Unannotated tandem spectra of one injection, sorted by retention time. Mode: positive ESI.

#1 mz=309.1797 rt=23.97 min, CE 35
DOMINANT (above 50% of base peak): 177.0385, 291.0831
MINOR (5-20%): 131.0254, 133.0254, 263.1603
TRACE (below 5%): 147.0793, 265.0906, 273.0123, 281.2369, 300.9049

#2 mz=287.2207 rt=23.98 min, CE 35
DOMINANT (above 50% of base peak): 202.9843, 241.1761, 269.1546
MAJOR (20-50%): 124.8723, 223.0153, 225.0529, 268.3091
MINOR (5-20%): 154.9291, 251.1556, 259.2173

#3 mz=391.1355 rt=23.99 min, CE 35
DOMINANT (above 50% of base peak): 373.1548
MINOR (5-20%): 148.9631, 211.1172, 229.0940
TRACE (below 5%): 141.0198, 166.9862, 193.1129, 251.1163, 278.9302, 329.1700

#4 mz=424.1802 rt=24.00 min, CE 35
DOMINANT (above 50% of base peak): 226.9530
MINOR (5-20%): 167.0689, 177.0236, 209.0321, 261.7275, 291.1638, 323.2731, 324.1124
TRACE (below 5%): 191.1091, 292.0895

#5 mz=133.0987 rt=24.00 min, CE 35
DOMINANT (above 50% of base peak): 86.9259

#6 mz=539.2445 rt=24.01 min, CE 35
DOMINANT (above 50% of base peak): 227.0230
MAJOR (20-50%): 209.2417, 295.1702, 376.9470, 420.9059, 521.3359
MINOR (5-20%): 259.1847, 282.3370, 359.2133, 520.7030

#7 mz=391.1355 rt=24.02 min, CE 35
DOMINANT (above 50% of base peak): 373.1912
MAJOR (20-50%): 211.0614
MINOR (5-20%): 148.9103, 229.0596
TRACE (below 5%): 192.9751, 329.1633

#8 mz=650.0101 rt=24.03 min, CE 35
DOMINANT (above 50% of base peak): 371.0229, 399.0074, 519.2336, 544.0043, 605.2116
MAJOR (20-50%): 251.1405, 307.1893, 345.3376, 405.3428, 498.8590

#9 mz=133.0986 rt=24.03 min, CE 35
DOMINANT (above 50% of base peak): 86.9349

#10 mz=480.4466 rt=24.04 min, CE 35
DOMINANT (above 50% of base peak): 319.3672, 361.9470, 364.3756, 421.1817, 435.6809, 437.4856, 462.0589, 463.0949
MAJOR (20-50%): 317.7938, 390.2848

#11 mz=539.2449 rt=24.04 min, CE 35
DOMINANT (above 50% of base peak): 227.0506
MAJOR (20-50%): 376.7177, 521.1851
MINOR (5-20%): 167.0312, 209.1687, 358.8865, 391.2095, 406.8231, 420.9927, 522.3144

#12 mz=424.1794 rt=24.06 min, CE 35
DOMINANT (above 50% of base peak): 226.9890
MINOR (5-20%): 176.9446, 209.0491, 262.1138, 291.2495, 292.1609, 305.9968, 323.1456
TRACE (below 5%): 167.1165, 324.1579

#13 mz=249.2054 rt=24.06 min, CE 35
DOMINANT (above 50% of base peak): 86.9151, 172.9672
MAJOR (20-50%): 114.9470, 231.0224
MINOR (5-20%): 100.9492, 116.9317, 150.8936, 174.9845, 203.0635, 220.8349

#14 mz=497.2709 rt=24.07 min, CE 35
DOMINANT (above 50% of base peak): 479.9244
MAJOR (20-50%): 236.9907, 314.0211, 336.2446, 348.1906, 490.0504
MINOR (5-20%): 214.0396, 277.2148, 321.8656, 352.0565

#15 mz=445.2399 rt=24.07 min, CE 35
DOMINANT (above 50% of base peak): 151.0382
MAJOR (20-50%): 312.8451, 401.2498
MINOR (5-20%): 427.2592
TRACE (below 5%): 133.0029, 197.1497, 327.1338, 359.2741, 385.0909, 399.3951

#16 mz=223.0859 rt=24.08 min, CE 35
DOMINANT (above 50% of base peak): 176.9855
MINOR (5-20%): 204.9996, 207.0059

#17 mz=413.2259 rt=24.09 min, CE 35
DOMINANT (above 50% of base peak): 133.0656, 281.1699
MAJOR (20-50%): 251.1073, 283.1225, 394.8389
MINOR (5-20%): 233.1732, 261.3206, 264.9498, 384.2591, 385.3373

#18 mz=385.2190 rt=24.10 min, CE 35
DOMINANT (above 50% of base peak): 133.0872
MAJOR (20-50%): 367.2273
MINOR (5-20%): 253.1349, 327.3919
TRACE (below 5%): 177.1082, 222.8363, 254.8442, 265.0594, 279.1829, 349.1531

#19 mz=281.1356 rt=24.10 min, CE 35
DOMINANT (above 50% of base peak): 119.0186, 263.0963
MAJOR (20-50%): 100.9761, 221.1461, 235.0991, 265.0967
MINOR (5-20%): 149.0735, 239.0923, 245.2087, 253.2159

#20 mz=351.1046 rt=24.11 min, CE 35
DOMINANT (above 50% of base peak): 279.0247, 333.1484
MINOR (5-20%): 171.0403, 189.0538, 291.0093, 307.2565, 319.0536
TRACE (below 5%): 228.9607, 260.9872, 289.2068

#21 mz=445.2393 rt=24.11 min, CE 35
DOMINANT (above 50% of base peak): 151.0423
MAJOR (20-50%): 312.9725
MINOR (5-20%): 133.1053, 312.3560, 401.2354, 427.0471
TRACE (below 5%): 283.2244, 399.1252

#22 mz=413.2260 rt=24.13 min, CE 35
DOMINANT (above 50% of base peak): 132.9480, 281.1805, 395.4854
MAJOR (20-50%): 283.0876, 367.1937, 394.7813
MINOR (5-20%): 233.1385, 251.2603, 263.1510, 295.1743

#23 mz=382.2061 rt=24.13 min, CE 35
DOMINANT (above 50% of base peak): 248.9833, 250.0594, 274.0991, 279.9696, 341.1652, 364.1560
MAJOR (20-50%): 138.0816, 252.0042, 346.8605, 364.8089

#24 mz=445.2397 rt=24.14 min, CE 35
DOMINANT (above 50% of base peak): 150.9897
MAJOR (20-50%): 312.8772
MINOR (5-20%): 132.9565, 401.1958
TRACE (below 5%): 312.0536, 345.0821, 359.1953, 427.3169

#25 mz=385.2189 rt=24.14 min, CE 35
DOMINANT (above 50% of base peak): 132.9845
MINOR (5-20%): 367.2336
TRACE (below 5%): 237.0317, 252.9191, 255.1290, 265.2450, 327.1284, 340.3891, 341.2847, 375.8543

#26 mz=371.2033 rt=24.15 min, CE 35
DOMINANT (above 50% of base peak): 133.0759
MAJOR (20-50%): 177.1037, 209.0092
MINOR (5-20%): 146.9186, 239.1357, 265.1455, 283.1420, 352.8541, 353.6594
TRACE (below 5%): 220.7885

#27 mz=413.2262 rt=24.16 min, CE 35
DOMINANT (above 50% of base peak): 133.0619, 281.0626, 395.1998
MAJOR (20-50%): 283.0506
MINOR (5-20%): 233.1568, 251.0995, 327.1768, 336.9300, 394.1784, 399.8114

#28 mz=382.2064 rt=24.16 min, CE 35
DOMINANT (above 50% of base peak): 248.8836, 252.1510, 364.1892
MAJOR (20-50%): 132.0135, 234.1518, 250.2461, 253.1540, 261.0323, 277.2392, 292.1837

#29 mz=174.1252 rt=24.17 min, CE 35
DOMINANT (above 50% of base peak): 113.9591, 156.0114
MAJOR (20-50%): 60.0341, 67.9510, 83.9225, 95.9354, 96.9808, 125.9302, 132.0409, 153.0783

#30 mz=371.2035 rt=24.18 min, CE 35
DOMINANT (above 50% of base peak): 133.0567
MAJOR (20-50%): 208.9639
MINOR (5-20%): 147.0138, 177.0611, 239.0834, 265.1107, 283.1686, 327.3416, 353.1385, 362.3726

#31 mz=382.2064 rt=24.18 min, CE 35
DOMINANT (above 50% of base peak): 133.0277
MAJOR (20-50%): 253.0885
MINOR (5-20%): 221.0109, 250.8644, 365.2128, 376.8090
TRACE (below 5%): 174.9211, 235.0663, 339.3639, 374.4277

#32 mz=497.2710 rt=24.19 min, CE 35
DOMINANT (above 50% of base peak): 479.0339
MAJOR (20-50%): 236.9648
MINOR (5-20%): 167.1087, 312.8690, 317.0534, 321.1275, 335.2436, 347.0176, 379.0464, 478.3679

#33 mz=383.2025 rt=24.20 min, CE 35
DOMINANT (above 50% of base peak): 133.0585
MINOR (5-20%): 235.0513, 253.1134, 365.2760, 373.9054
TRACE (below 5%): 203.1059, 221.0208, 337.3181, 354.6520, 355.3110

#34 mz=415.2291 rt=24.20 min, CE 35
DOMINANT (above 50% of base peak): 133.0868
MAJOR (20-50%): 253.0106
MINOR (5-20%): 147.0231, 177.0784, 283.1692, 309.1252, 371.2982, 397.2761
TRACE (below 5%): 120.8340, 265.1729

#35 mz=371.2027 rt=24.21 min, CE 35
DOMINANT (above 50% of base peak): 133.0659
MINOR (5-20%): 177.1010, 209.1182, 221.0339, 283.2166, 309.0994, 310.3250, 311.2246, 327.2197, 353.2274

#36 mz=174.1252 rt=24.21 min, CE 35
DOMINANT (above 50% of base peak): 113.9879
MAJOR (20-50%): 95.9877, 96.9180, 128.0351, 146.0890, 153.1770, 156.0332
MINOR (5-20%): 84.0108, 118.0387, 138.0226

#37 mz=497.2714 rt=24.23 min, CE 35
DOMINANT (above 50% of base peak): 479.0247
MINOR (5-20%): 167.0082, 236.7969, 313.0846, 321.0021, 335.1870, 364.9690
TRACE (below 5%): 328.9869, 346.7138, 368.6575

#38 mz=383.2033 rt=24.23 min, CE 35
DOMINANT (above 50% of base peak): 133.0770
MINOR (5-20%): 253.0714, 365.0998
TRACE (below 5%): 235.0073, 250.1438, 250.8654, 347.2134

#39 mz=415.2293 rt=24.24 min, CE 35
DOMINANT (above 50% of base peak): 132.9867
MAJOR (20-50%): 253.0857
MINOR (5-20%): 177.1024, 283.2331, 327.2315, 397.2409
TRACE (below 5%): 147.0586, 221.0209, 371.1870, 379.3234

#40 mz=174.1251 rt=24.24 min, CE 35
DOMINANT (above 50% of base peak): 114.0378
MAJOR (20-50%): 156.1742
MINOR (5-20%): 96.0466, 96.9715, 114.8669, 126.0204, 129.9618, 138.0699, 146.1842, 153.1484

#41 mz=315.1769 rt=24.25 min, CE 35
DOMINANT (above 50% of base peak): 133.0203, 297.1923
MAJOR (20-50%): 182.9832
MINOR (5-20%): 177.2042, 255.2082, 269.3261, 271.0523, 273.1937, 287.1323, 300.1733

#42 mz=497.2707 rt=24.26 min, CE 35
DOMINANT (above 50% of base peak): 479.1502
MAJOR (20-50%): 236.9021
MINOR (5-20%): 166.9006, 292.9966, 294.8788, 321.1787, 335.0303, 365.0161, 369.0873, 478.5030

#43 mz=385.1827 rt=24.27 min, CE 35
DOMINANT (above 50% of base peak): 132.9657
MINOR (5-20%): 366.9701
TRACE (below 5%): 134.0475

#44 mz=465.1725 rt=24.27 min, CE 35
DOMINANT (above 50% of base peak): 333.1259
MINOR (5-20%): 171.0428, 315.2026, 447.1299
TRACE (below 5%): 152.9795

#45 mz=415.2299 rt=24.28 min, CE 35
DOMINANT (above 50% of base peak): 133.0687
MAJOR (20-50%): 253.1681
MINOR (5-20%): 177.0678, 283.3260, 339.1009, 371.2965, 396.4542, 397.3028
TRACE (below 5%): 327.2500, 353.1251

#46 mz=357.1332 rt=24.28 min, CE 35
DOMINANT (above 50% of base peak): 194.9795
MAJOR (20-50%): 176.9770, 338.4107
MINOR (5-20%): 132.9826, 225.0629, 321.2336, 339.1911

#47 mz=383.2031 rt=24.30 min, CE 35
DOMINANT (above 50% of base peak): 132.9694
MINOR (5-20%): 367.2512
TRACE (below 5%): 134.0501, 252.9948, 265.1652

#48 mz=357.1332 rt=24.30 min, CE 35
DOMINANT (above 50% of base peak): 195.0702
MAJOR (20-50%): 177.1329
MINOR (5-20%): 224.9907, 338.4161, 339.2354
TRACE (below 5%): 321.0933

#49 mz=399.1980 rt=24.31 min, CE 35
DOMINANT (above 50% of base peak): 133.0477
MAJOR (20-50%): 381.2137
MINOR (5-20%): 237.2456, 371.2921
TRACE (below 5%): 201.0627, 219.1223, 267.1141, 309.0381, 351.7557, 380.1180

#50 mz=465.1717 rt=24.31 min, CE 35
DOMINANT (above 50% of base peak): 333.1588
MINOR (5-20%): 315.1588, 447.2190
TRACE (below 5%): 153.0533, 171.0771, 303.2288

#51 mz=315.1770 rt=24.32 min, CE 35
DOMINANT (above 50% of base peak): 133.0356, 296.2856
MAJOR (20-50%): 286.3123, 297.2215
MINOR (5-20%): 165.0730, 183.1119, 245.1659, 271.1361, 274.1206, 287.2058

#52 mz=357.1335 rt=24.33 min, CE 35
DOMINANT (above 50% of base peak): 194.9875
MAJOR (20-50%): 177.0302
MINOR (5-20%): 225.0556, 339.2645
TRACE (below 5%): 104.9376, 132.9312

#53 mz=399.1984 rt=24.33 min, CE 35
DOMINANT (above 50% of base peak): 132.9461
MAJOR (20-50%): 381.3540
MINOR (5-20%): 237.2944
TRACE (below 5%): 253.3076, 267.0546, 283.1886, 293.1724, 309.1480, 334.1335, 371.2204

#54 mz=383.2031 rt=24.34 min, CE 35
DOMINANT (above 50% of base peak): 132.9773, 134.0532
MINOR (5-20%): 132.0210, 366.1380
TRACE (below 5%): 204.0602, 264.0823, 299.6737, 340.1639, 349.2929, 357.9582

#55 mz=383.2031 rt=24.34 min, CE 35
DOMINANT (above 50% of base peak): 132.9642
MINOR (5-20%): 366.9828
TRACE (below 5%): 133.9933, 135.0635, 265.2255

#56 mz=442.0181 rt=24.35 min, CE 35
DOMINANT (above 50% of base peak): 253.1965, 423.4499
MAJOR (20-50%): 127.1158, 133.0228, 234.9871, 301.0481, 308.7280, 323.7627, 370.1317, 424.5184

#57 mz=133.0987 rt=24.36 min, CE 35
DOMINANT (above 50% of base peak): 87.0128

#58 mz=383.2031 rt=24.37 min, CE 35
DOMINANT (above 50% of base peak): 132.9163, 134.0209
MINOR (5-20%): 131.9796, 366.0775, 367.0181
TRACE (below 5%): 322.2239, 339.2421, 348.1898

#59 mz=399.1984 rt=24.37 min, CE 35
DOMINANT (above 50% of base peak): 133.0059
MINOR (5-20%): 381.0786
TRACE (below 5%): 200.9939, 235.2202, 237.1581, 267.0945, 277.0056, 280.8586, 308.9983, 371.1644

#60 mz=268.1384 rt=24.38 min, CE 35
DOMINANT (above 50% of base peak): 89.0266, 250.0948, 250.9341
MINOR (5-20%): 135.9621, 144.0601, 163.0313, 182.1031, 221.9586, 227.0909, 249.1332

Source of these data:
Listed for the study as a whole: Petroselinum crispum, blank sample
Acquired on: LTQ-FT (Thermo Fisher Scientific)
Sample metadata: tissue: shoot; cultivar: Paramount; organism: Petroselinum crispum
Data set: LC-MS analysis of parsley
